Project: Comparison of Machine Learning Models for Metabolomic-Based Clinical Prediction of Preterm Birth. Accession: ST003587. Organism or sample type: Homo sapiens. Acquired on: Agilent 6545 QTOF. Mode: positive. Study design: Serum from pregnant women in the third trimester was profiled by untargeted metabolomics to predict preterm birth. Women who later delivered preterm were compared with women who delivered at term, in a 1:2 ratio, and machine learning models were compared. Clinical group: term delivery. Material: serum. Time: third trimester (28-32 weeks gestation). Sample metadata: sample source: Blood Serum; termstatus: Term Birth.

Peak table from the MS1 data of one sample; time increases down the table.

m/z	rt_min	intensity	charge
255.119	6.14	4.4e2	-
356.881	6.15	3.4e2	-
202.099	6.15	3.9e2	-
225.109	6.15	3.6e2	-
204.099	6.17	1.1e3	-
184.003	6.17	2.9e2	-
265.140	6.17	5.2e2	-
239.125	6.17	3.7e2	-
285.094	6.18	3.9e2	-
211.093	6.18	4.4e2	-
551.338	6.19	1.4e3	1
303.119	6.20	9.8e2	-
125.095	6.21	3.8e2	-
325.160	6.21	3.6e2	-
412.234	6.21	2.9e2	-
209.114	6.22	5.4e2	-
115.963	6.22	3.0e2	-
81.520	6.23	1.2e3	-
233.114	6.23	1.1e3	-
279.155	6.23	6.0e2	-
90.008	6.23	3.9e2	-
236.129	6.23	3.7e2	-
241.140	6.23	3.4e2	-
595.364	6.24	1.2e3	1
357.187	6.24	7.2e2	-
209.078	6.24	3.8e2	-
177.006	6.25	4.6e2	-
167.013	6.25	3.1e2	-
180.048	6.26	8.8e2	-
239.161	6.26	8.6e2	-
305.135	6.26	5.1e2	-
237.109	6.26	5.8e2	-
231.099	6.26	4.1e2	-
214.917	6.26	3.3e2	-
145.035	6.28	3.6e2	-
197.078	6.28	9.9e2	-
285.129	6.29	4.0e2	-
123.080	6.29	2.9e2	-
169.086	6.29	3.1e2	-
231.907	6.31	2.8e2	-
249.109	6.31	6.7e2	-
227.127	6.32	4.5e2	-
289.101	6.32	4.4e2	-
110.008	6.32	2.4e2	-
639.391	6.32	7.8e2	-
255.119	6.32	5.5e2	-
243.156	6.32	5.4e2	-
223.093	6.32	3.9e2	-
261.109	6.34	1.4e3	-
167.013	6.34	3.8e2	-
235.130	6.34	1.0e3	-
353.202	6.34	4.9e2	-
323.145	6.34	3.8e2	-
363.215	6.34	3.6e2	-
104.008	6.35	3.9e2	-
214.917	6.36	3.5e2	-
683.416	6.37	4.8e2	-
209.114	6.38	6.3e2	-
106.005	6.38	3.0e2	-
311.144	6.38	3.0e2	-
252.155	6.38	4.8e2	-
299.145	6.38	4.0e2	-
208.075	6.38	3.5e2	-
235.094	6.39	1.2e3	-
357.187	6.41	1.1e3	-
190.085	6.41	4.2e2	-
231.908	6.41	3.6e2	-
375.216	6.42	5.9e2	-
255.192	6.42	4.9e2	-
252.123	6.42	6.9e2	-
285.130	6.42	5.6e2	-
295.151	6.42	3.4e2	-
253.141	6.43	3.0e2	-
221.114	6.43	3.0e2	-
134.096	6.44	1.3e3	-
122.096	6.44	9.0e2	-
337.161	6.44	6.1e2	-
70.991	6.44	3.5e2	-
265.103	6.44	2.7e2	-
243.156	6.45	7.5e2	-
303.119	6.46	3.3e2	-
397.229	6.47	6.6e2	-
146.980	6.47	2.7e2	-
195.099	6.47	4.7e2	-
184.003	6.47	3.2e2	-
106.004	6.47	2.9e2	-
329.155	6.48	4.5e2	-
268.224	6.49	4.5e2	-
323.145	6.49	2.9e2	-
433.275	6.49	5.0e2	-
61.007	6.50	1.1e3	-
419.242	6.50	5.0e2	-
314.231	6.52	2.9e2	-
302.031	6.52	4.5e2	-
277.919	6.52	2.9e2	-
231.907	6.53	3.1e2	-
477.302	6.53	7.8e2	-
441.255	6.53	4.2e2	-
209.114	6.53	3.4e2	-
267.155	6.54	3.4e2	-
90.008	6.54	3.4e2	-
432.255	6.55	3.9e2	-
193.120	6.55	5.9e2	-
123.080	6.55	4.2e2	-
140.068	6.55	3.2e2	-
277.140	6.56	6.6e2	-
297.129	6.57	3.8e2	-
219.099	6.57	3.3e2	-
521.328	6.58	1.1e3	-
205.122	6.58	3.6e2	-
214.917	6.58	3.2e2	-
115.961	6.58	2.4e2	-
121.088	6.58	1.4e3	-
463.269	6.58	4.0e2	-
253.140	6.59	7.4e2	-
277.919	6.59	2.8e2	-
267.119	6.60	7.6e2	-
263.125	6.60	7.3e2	-
140.068	6.60	3.5e2	-
110.008	6.60	2.6e2	-
522.331	6.60	2.4e2	-
144.138	6.61	6.9e2	-
285.165	6.61	4.5e2	-
387.234	6.61	4.3e2	-
309.166	6.61	3.6e2	-
565.354	6.63	1.1e3	1
234.117	6.63	3.4e2	-
331.208	6.63	5.0e2	-
305.135	6.64	5.1e2	-
285.130	6.64	4.4e2	-
145.035	6.64	3.4e2	-
231.907	6.65	2.7e2	-
249.109	6.65	3.3e2	-
369.142	6.65	2.6e2	-
401.167	6.66	5.8e2	-
610.383	6.66	2.8e2	-
109.101	6.67	4.3e2	-
289.095	6.67	3.7e2	-
227.125	6.68	8.2e2	-
609.380	6.68	9.5e2	-
142.562	6.68	6.1e2	-
131.001	6.68	3.2e2	-
123.080	6.69	5.3e2	-
311.145	6.69	4.3e2	-
115.962	6.69	3.5e2	-
327.176	6.69	5.6e2	-
331.151	6.69	5.4e2	-
313.161	6.70	1.0e3	-
653.406	6.70	9.2e2	-
309.166	6.71	3.6e2	-
375.234	6.72	5.0e2	-
90.008	6.72	3.2e2	-
293.171	6.72	2.9e2	-
90.976	6.72	2.8e2	-
271.114	6.73	7.3e2	-
263.161	6.74	1.5e3	1
360.211	6.74	6.5e2	-
697.432	6.74	5.8e2	-
295.151	6.74	1.0e3	-
356.278	6.74	7.7e2	-
208.133	6.74	4.7e2	-
110.008	6.74	3.3e2	-
146.980	6.75	2.9e2	-
98.961	6.75	3.4e2	-
277.920	6.76	3.2e2	-
382.224	6.76	8.4e2	-
124.087	6.76	3.1e2	-
297.130	6.78	4.0e2	-
404.237	6.78	8.7e2	-
261.109	6.78	5.6e2	-
214.917	6.78	3.5e2	-
226.973	6.79	5.2e2	-
193.119	6.79	5.1e2	-
251.124	6.79	3.7e2	-
140.068	6.79	3.1e2	-
231.907	6.79	3.0e2	-
167.013	6.80	3.5e2	-
404.739	6.80	3.3e2	-
183.101	6.80	7.7e2	-
334.236	6.80	5.8e2	-
426.250	6.81	7.9e2	2
267.119	6.81	6.0e2	-
419.260	6.81	3.5e2	-
126.549	6.81	3.2e2	-
249.145	6.82	4.5e2	-
146.980	6.82	3.0e2	-
231.099	6.82	4.4e2	-
205.083	6.82	3.6e2	-
90.976	6.82	3.0e2	-
311.145	6.83	4.2e2	-
140.068	6.83	2.6e2	-
210.146	6.84	5.9e2	-
356.881	6.84	4.0e2	-
293.171	6.85	4.1e2	-
448.263	6.85	7.6e2	2
124.087	6.85	3.3e2	-
470.276	6.86	5.0e2	-
167.012	6.87	3.5e2	-
98.961	6.87	3.3e2	-
205.119	6.87	8.6e2	-
315.176	6.88	6.9e2	-
264.157	6.88	4.4e2	-
145.035	6.89	3.2e2	-
369.140	6.89	3.9e2	-
389.214	6.89	3.0e2	-
231.908	6.89	3.0e2	-
192.943	6.91	3.2e2	-
112.956	6.91	2.7e2	-
230.175	6.91	6.1e2	-
251.124	6.91	3.3e2	-
195.137	6.92	9.6e2	-
241.074	6.92	7.5e2	-
301.198	6.92	5.3e2	-
271.151	6.92	5.1e2	-
238.148	6.92	3.8e2	-
492.289	6.92	3.5e2	-
323.145	6.92	3.1e2	-
185.117	6.92	1.1e3	-
125.096	6.92	3.8e2	-
132.549	6.92	3.5e2	-
142.055	6.92	2.7e2	-
291.120	6.93	3.1e2	-
244.190	6.94	7.5e2	-
110.008	6.94	3.3e2	-
433.240	6.94	2.3e2	-
226.180	6.94	9.4e2	-
223.093	6.94	4.1e2	-
87.924	6.94	2.7e2	-
291.156	6.95	3.1e2	-
220.934	6.95	2.3e2	-
279.038	6.96	7.0e2	-
158.153	6.96	4.1e2	-
423.197	6.96	3.6e2	-
339.140	6.96	2.7e2	-
227.127	6.96	2.5e2	-
193.119	6.98	3.1e2	-
110.008	6.98	2.9e2	-
192.942	6.98	3.0e2	-
124.964	6.98	2.9e2	-
265.103	7.00	3.5e2	-
106.004	7.00	3.5e2	-
309.165	7.00	2.8e2	-
313.196	7.00	2.5e2	-
169.086	7.01	5.6e2	-
209.151	7.01	4.5e2	-
90.976	7.02	3.4e2	-
237.109	7.02	4.4e2	-
214.917	7.02	4.0e2	-
231.907	7.02	3.3e2	-
259.130	7.02	2.6e2	-
186.149	7.03	7.4e2	-
253.140	7.03	6.8e2	-
177.007	7.05	3.5e2	-
251.161	7.05	4.0e2	-
277.920	7.05	3.9e2	-
104.008	7.05	3.6e2	-
283.151	7.05	3.0e2	-
305.909	7.05	2.6e2	-
233.114	7.06	1.0e3	-
261.109	7.06	8.0e2	-
535.343	7.06	4.4e2	-
339.891	7.06	2.8e2	-
124.087	7.07	3.7e2	-
110.008	7.07	3.6e2	-
236.162	7.08	9.7e2	-
291.120	7.08	6.5e2	-
280.159	7.08	4.7e2	-
316.180	7.09	6.4e2	-
491.316	7.09	3.6e2	-
253.104	7.10	7.3e2	-
579.369	7.10	6.8e2	-
249.145	7.10	4.8e2	-
623.395	7.10	7.0e2	-
123.080	7.10	3.7e2	-
711.447	7.11	4.5e2	-
146.980	7.11	3.4e2	-
667.422	7.12	5.9e2	-
311.181	7.12	3.5e2	-
90.008	7.12	2.8e2	-
367.218	7.12	6.3e2	-
253.177	7.12	4.8e2	-
184.003	7.13	4.3e2	-
341.192	7.14	4.7e2	-
122.096	7.14	4.1e2	-
153.127	7.14	3.7e2	-
90.976	7.15	4.7e2	-
411.747	7.15	3.8e2	-
490.297	7.15	4.9e2	-
755.473	7.15	3.1e2	-
163.075	7.16	8.9e2	-
389.232	7.16	7.7e2	2
265.141	7.16	4.7e2	-
433.759	7.16	4.0e2	-
145.065	7.16	3.5e2	-
205.119	7.17	1.1e3	-
455.772	7.17	4.4e2	-
227.059	7.18	3.9e2	-
106.004	7.18	3.3e2	-
319.148	7.18	1.2e3	-
411.244	7.18	9.3e2	-
157.069	7.18	7.8e2	-
313.131	7.18	5.0e2	-
359.136	7.18	3.3e2	-
455.270	7.19	9.5e2	-
263.161	7.19	4.8e2	-
167.013	7.19	3.3e2	-
382.143	7.19	2.9e2	-
145.035	7.19	2.9e2	-
433.258	7.19	1.0e3	-
158.154	7.19	6.8e2	-
124.964	7.19	2.9e2	-
373.218	7.20	5.8e2	-
254.247	7.20	3.8e2	-
477.284	7.21	7.4e2	2
301.198	7.21	4.4e2	-
332.652	7.21	4.0e2	-
321.165	7.21	3.1e2	-
648.334	7.21	3.7e2	-
177.006	7.21	3.2e2	-
311.145	7.21	2.9e2	-
488.298	7.22	6.4e2	-
466.313	7.22	5.4e2	-
626.352	7.22	5.2e2	-
261.144	7.22	4.3e2	-
543.323	7.22	3.7e2	-
184.985	7.22	3.3e2	-
90.008	7.23	2.5e2	-
499.297	7.23	6.4e2	2
251.124	7.23	5.4e2	-
521.310	7.23	5.0e2	-
251.161	7.23	2.6e2	-
369.186	7.24	2.9e2	-
112.956	7.24	3.6e2	-
217.120	7.24	3.0e2	-
219.159	7.25	8.8e2	-
356.881	7.25	3.4e2	-
238.132	7.26	1.3e3	-
131.001	7.26	1.2e3	-
320.100	7.26	9.7e2	-
263.123	7.26	7.8e2	-
309.166	7.26	4.9e2	-
188.000	7.26	4.0e2	-
57.069	7.26	3.3e2	-
127.112	7.26	1.1e3	-
172.027	7.26	6.1e2	-
150.072	7.26	5.2e2	-
327.140	7.27	9.6e2	-
313.096	7.27	4.4e2	-
293.135	7.27	4.3e2	-
345.223	7.27	5.9e2	-
170.083	7.27	5.1e2	-
277.140	7.27	4.8e2	-
110.008	7.27	3.2e2	-
192.942	7.28	3.3e2	-
291.155	7.29	4.5e2	-
209.114	7.29	3.7e2	-
106.004	7.29	2.6e2	-
445.276	7.30	4.5e2	-
265.176	7.31	8.7e2	-
389.249	7.31	8.6e2	-
943.988	7.31	2.8e2	-
433.274	7.32	7.8e2	-
167.013	7.33	3.6e2	-
477.300	7.33	4.0e2	-
367.172	7.33	2.4e2	-
255.156	7.34	4.0e2	-
122.096	7.34	4.0e2	-
351.176	7.34	3.7e2	-
277.921	7.35	3.2e2	-
130.966	7.35	2.7e2	-
124.087	7.36	3.7e2	-
214.917	7.37	4.0e2	-
64.016	7.37	3.8e2	-
163.075	7.37	3.6e2	-
521.324	7.37	3.0e2	-
281.134	7.37	2.9e2	-
271.049	7.37	9.8e2	-
249.109	7.37	9.0e2	-
169.053	7.37	8.9e2	-
216.097	7.37	8.7e2	-
210.079	7.37	8.0e2	-
355.143	7.37	5.8e2	-
226.051	7.37	3.9e2	-
215.058	7.37	3.7e2	-
112.956	7.37	3.5e2	-
177.006	7.37	3.5e2	-
90.008	7.37	3.1e2	-
142.976	7.38	1.4e3	-
243.054	7.38	8.7e2	-
265.141	7.38	3.5e2	-
390.249	7.38	2.9e2	-
296.255	7.38	1.1e3	-
106.004	7.38	2.9e2	-
110.008	7.39	3.2e2	-
124.964	7.39	3.3e2	-
205.143	7.39	2.9e2	-
158.153	7.40	5.0e2	-
184.003	7.40	3.8e2	-
307.098	7.42	5.8e2	-
98.975	7.42	3.2e2	-
